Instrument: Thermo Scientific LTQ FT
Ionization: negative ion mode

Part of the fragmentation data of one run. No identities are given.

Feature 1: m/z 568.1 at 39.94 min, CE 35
206.9 24
218.9 2
304.1 31
322.6 4
347.9 100
379.1 3
432.8 4
475.0 3
481.1 2
484.9 2
498.5 3
499.9 2
500.7 8
521.0 4
521.9 8
523.0 4
550.5 2

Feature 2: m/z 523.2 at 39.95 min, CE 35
455.1 3
464.8 33
465.8 7
466.8 37
475.9 3
477.1 100
477.9 6
479.9 5
504.2 3

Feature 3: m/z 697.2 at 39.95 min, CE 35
207.1 17
348.0 100
425.0 8
445.2 12
494.3 15
504.1 26
532.9 9
537.8 31
541.4 14
560.6 8
569.8 13
582.2 15
593.0 78
594.1 18
599.3 85
600.6 52
601.4 11
619.2 34
620.1 21
629.9 8
638.9 7
640.7 14
649.8 9
650.8 15
651.7 20
652.9 34
654.0 36
656.2 12

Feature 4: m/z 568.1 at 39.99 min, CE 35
207.0 17
218.8 4
304.2 14
322.9 2
347.8 100
348.8 7
432.9 3
499.1 4
500.8 4
511.0 2
521.7 5
523.1 5

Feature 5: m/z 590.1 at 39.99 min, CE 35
207.0 82
218.9 10
225.2 5
239.1 9
304.1 83
305.2 12
367.8 6
448.8 100
449.7 27
452.5 8
462.6 4
474.1 7
482.2 11
497.0 4
498.1 6
505.0 5
519.9 7
521.2 5
522.2 15
522.9 71
531.9 44
532.7 14
542.9 10
543.7 19
544.5 6
545.2 10
567.5 11
571.0 5

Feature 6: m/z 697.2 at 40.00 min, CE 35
207.0 13
303.9 22
347.9 59
388.2 10
464.3 9
497.6 8
534.9 8
537.9 54
539.0 11
541.3 13
574.9 8
593.0 100
594.1 16
599.3 59
600.0 10
601.1 9
618.4 8
619.2 27
620.1 9
626.8 7
628.3 19
638.6 16
640.9 16
648.6 7
650.7 26
651.6 9
653.1 11
654.2 7

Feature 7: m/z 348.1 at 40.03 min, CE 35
207.0 97
208.0 3
279.0 3
290.9 25
304.0 100
305.0 5

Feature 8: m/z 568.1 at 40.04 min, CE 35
206.9 24
218.8 4
304.0 17
324.7 2
347.9 100
349.1 3
430.6 3
500.5 9
507.1 2
521.4 8
522.7 4
523.4 3
551.0 2

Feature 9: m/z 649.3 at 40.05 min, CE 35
434.3 20
435.3 5
450.1 7
478.1 100
479.2 38
493.1 7
494.2 22
495.3 4
581.7 3
599.3 67
600.3 20
601.6 3
605.1 94
606.2 28
616.1 2
617.1 4

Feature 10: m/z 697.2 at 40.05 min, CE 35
207.1 15
287.1 10
304.1 29
314.1 8
348.0 89
416.0 11
461.2 12
474.9 23
476.3 9
494.2 15
504.2 9
526.5 8
538.0 46
561.3 11
593.1 86
599.3 100
600.5 48
601.4 30
619.0 51
620.1 26
628.7 8
629.7 19
637.6 8
638.7 37
640.6 51
651.3 33
652.1 10
653.0 85

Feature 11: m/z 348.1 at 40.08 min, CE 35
207.0 93
208.0 3
279.0 3
290.9 25
304.0 100
305.0 6

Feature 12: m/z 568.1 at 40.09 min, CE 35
206.9 30
218.8 5
304.1 24
322.7 2
347.9 100
349.0 6
405.6 2
432.5 7
483.9 3
498.6 7
500.4 6
522.2 4
523.1 5

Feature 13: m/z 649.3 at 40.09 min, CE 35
406.1 5
433.0 4
434.2 22
435.2 6
450.1 8
478.1 100
479.1 20
480.1 2
493.1 10
494.2 26
495.3 6
579.8 4
580.8 4
582.2 3
589.8 4
599.3 97
600.3 32
602.8 2
605.2 80
606.1 32
612.8 2
617.1 5

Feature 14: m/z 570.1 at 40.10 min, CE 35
207.1 33
220.9 5
304.0 23
305.1 8
347.9 100
348.8 47
349.7 9
406.4 2
433.8 3
434.7 5
467.3 3
500.7 4
501.7 5
502.7 11
506.2 4
510.7 4
523.0 6
523.7 7
524.9 8
525.9 4
536.9 4
551.8 5

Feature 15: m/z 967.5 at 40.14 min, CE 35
921.2 100

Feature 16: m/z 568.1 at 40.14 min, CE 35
207.1 16
208.3 3
304.1 17
347.8 100
432.6 3
499.1 3
500.0 2
510.7 3
520.6 3
521.9 6
523.1 6

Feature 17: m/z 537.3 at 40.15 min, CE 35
329.2 100
330.2 4
468.4 6
490.2 11
490.8 56
491.9 5
494.7 2

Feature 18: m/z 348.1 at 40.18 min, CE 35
206.9 100
208.1 4
290.9 23
304.0 93
305.1 5

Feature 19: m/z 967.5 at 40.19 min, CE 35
827.5 2
898.5 2
920.8 12
921.4 100

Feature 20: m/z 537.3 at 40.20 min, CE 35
329.2 100
330.2 4
401.9 2
468.0 3
468.9 2
490.0 11
490.8 64
494.5 2

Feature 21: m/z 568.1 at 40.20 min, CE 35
207.0 24
218.9 6
304.1 22
347.8 100
348.8 3
432.7 2
498.8 3
500.8 3
521.1 4
521.8 5
522.9 6

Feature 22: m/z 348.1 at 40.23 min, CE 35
207.0 100
208.0 5
278.8 3
290.8 28
304.0 97
305.1 9

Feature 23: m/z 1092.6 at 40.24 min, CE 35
1046.3 100

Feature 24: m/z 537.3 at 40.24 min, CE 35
329.2 100
490.2 12
490.9 43

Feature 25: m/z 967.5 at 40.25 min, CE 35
805.1 4
806.1 4
829.4 4
830.4 2
861.2 3
919.6 11
921.3 100
935.3 4

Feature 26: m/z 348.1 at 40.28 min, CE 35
207.0 95
208.1 2
278.9 2
290.9 25
304.0 100
305.1 4

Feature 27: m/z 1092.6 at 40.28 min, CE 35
1046.2 100

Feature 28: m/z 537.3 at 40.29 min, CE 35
329.3 100
330.2 2
468.0 4
468.8 3
470.0 2
490.1 10
490.8 41
491.8 3

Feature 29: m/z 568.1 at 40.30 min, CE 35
207.0 23
218.8 6
304.1 11
347.8 100
498.8 2
500.8 10
521.0 12
521.8 3
522.9 3
524.3 3
548.7 2

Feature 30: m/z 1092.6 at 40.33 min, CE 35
1046.3 100

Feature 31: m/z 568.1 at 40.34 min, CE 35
207.1 17
219.0 3
304.0 14
347.8 100
348.9 6
500.8 6
521.0 5
522.0 7

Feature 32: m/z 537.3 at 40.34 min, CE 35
329.2 100
330.2 5
467.9 7
468.8 5
490.1 19
491.0 49
492.6 2

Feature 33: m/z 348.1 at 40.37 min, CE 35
207.1 96
208.0 3
278.9 2
290.9 24
304.0 100
305.0 5

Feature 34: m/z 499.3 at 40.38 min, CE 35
416.0 3
430.9 2
453.2 100
454.2 3

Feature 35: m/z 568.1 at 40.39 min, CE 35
207.1 27
208.0 3
219.1 3
304.0 22
347.9 100
348.9 4
432.8 4
509.0 2
520.9 22
521.8 11
548.5 3

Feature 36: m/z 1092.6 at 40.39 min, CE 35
1045.8 19
1046.4 100

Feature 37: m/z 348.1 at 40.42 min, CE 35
207.0 100
208.1 3
278.9 3
290.9 26
304.0 89
305.0 3

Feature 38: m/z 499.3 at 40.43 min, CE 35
415.9 2
453.2 100
454.1 4

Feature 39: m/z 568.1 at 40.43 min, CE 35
207.1 20
219.0 4
304.0 16
347.8 100
348.8 3
431.1 3
500.8 7
509.0 3
510.6 2
521.0 20
521.9 12
523.1 6
544.3 3

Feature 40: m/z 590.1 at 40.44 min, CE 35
207.1 28
208.1 10
304.1 67
305.1 13
377.2 3
378.0 3
400.1 3
448.9 100
449.9 24
452.3 12
453.0 8
473.2 6
497.4 4
501.7 3
503.2 6
520.2 14
521.3 4
522.7 81
532.0 55
533.0 8
541.2 6
542.2 15
542.9 8
543.9 7
544.7 25
546.6 5
567.0 29
572.5 4

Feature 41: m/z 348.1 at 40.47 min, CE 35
206.9 100
208.1 4
278.9 2
290.8 27
304.0 100
305.1 6

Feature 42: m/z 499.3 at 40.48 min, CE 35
453.2 100
454.2 6

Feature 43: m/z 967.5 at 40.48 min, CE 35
804.9 4
901.1 2
904.4 3
919.6 8
921.2 100
933.4 3
946.6 8

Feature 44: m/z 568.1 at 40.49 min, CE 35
206.9 14
218.9 3
304.0 19
347.8 100
348.8 4
484.6 3
498.8 2
499.8 3
500.6 5
520.9 25
521.9 17
550.0 2

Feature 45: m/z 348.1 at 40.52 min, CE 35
207.0 86
208.0 4
278.9 2
290.9 24
304.0 100
305.0 5

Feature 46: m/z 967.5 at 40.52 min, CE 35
804.6 4
882.6 2
919.4 3
920.4 6
921.3 100
945.5 5

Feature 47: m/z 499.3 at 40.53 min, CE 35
453.1 100
454.1 4

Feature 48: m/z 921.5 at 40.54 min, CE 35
597.2 4
759.3 100
760.3 37
875.7 2

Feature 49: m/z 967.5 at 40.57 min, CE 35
921.5 100
945.4 6
946.3 3

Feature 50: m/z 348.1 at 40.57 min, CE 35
207.0 98
208.1 4
290.9 25
304.0 100
305.1 4

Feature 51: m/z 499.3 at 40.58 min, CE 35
453.1 100
454.1 4
